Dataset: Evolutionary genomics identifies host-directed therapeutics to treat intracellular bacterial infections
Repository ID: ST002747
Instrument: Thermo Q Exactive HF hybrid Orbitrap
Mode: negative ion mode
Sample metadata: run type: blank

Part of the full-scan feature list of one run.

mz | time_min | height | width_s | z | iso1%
935.731 | 10.52 | 8.1e4 | 7 | - | -
404.310 | 10.52 | 6.9e4 | 10 | - | -
225.186 | 10.52 | 7.4e4 | 5 | - | -
916.695 | 10.53 | 9.8e4 | 23 | 1 | 61
467.305 | 10.53 | 8.3e4 | 8 | - | -
691.552 | 10.54 | 1.0e5 | 2 | - | -
440.310 | 10.54 | 8.8e4 | 14 | - | -
529.388 | 10.54 | 7.4e4 | 3 | - | -
853.611 | 10.54 | 1.4e5 | 41 | - | -
1004.783 | 10.54 | 9.2e4 | 24 | - | -
288.995 | 10.54 | 8.0e4 | 8 | - | -
443.338 | 10.55 | 8.8e4 | 8 | - | -
615.540 | 10.55 | 8.5e4 | 12 | - | -
623.574 | 10.55 | 7.4e4 | 9 | - | -
654.580 | 10.57 | 7.0e4 | 6 | - | -
397.226 | 10.57 | 1.2e5 | 27 | - | -
854.611 | 10.57 | 8.1e4 | 4 | - | -
789.477 | 10.57 | 7.1e4 | 7 | - | -
852.608 | 10.59 | 2.1e5 | 55 | - | -
373.260 | 10.59 | 6.9e4 | 5 | - | -
920.606 | 10.60 | 7.1e4 | 5 | - | -
705.558 | 10.60 | 1.8e5 | 13 | - | -
897.659 | 10.60 | 1.0e5 | 11 | - | -
946.655 | 10.60 | 7.9e4 | 16 | - | -
223.028 | 10.60 | 6.9e4 | 5 | - | -
706.558 | 10.62 | 8.9e4 | 3 | - | -
664.554 | 10.62 | 6.9e4 | 3 | - | -
957.740 | 10.63 | 9.1e4 | 9 | - | -
483.328 | 10.63 | 9.3e4 | 44 | - | -
301.790 | 10.63 | 2.2e5 | 3 | - | -
339.327 | 10.63 | 9.1e4 | 23 | - | -
390.001 | 10.64 | 1.2e5 | 14 | - | -
307.078 | 10.64 | 8.4e4 | 21 | - | -
1005.786 | 10.64 | 8.1e4 | 15 | - | -
305.239 | 10.64 | 7.2e4 | 7 | - | -
231.124 | 10.65 | 7.0e4 | 6 | - | -
945.653 | 10.66 | 1.1e5 | 17 | - | -
560.350 | 10.66 | 8.2e4 | 24 | - | -
854.610 | 10.66 | 7.8e4 | 3 | - | -
599.523 | 10.66 | 7.7e4 | 5 | - | -
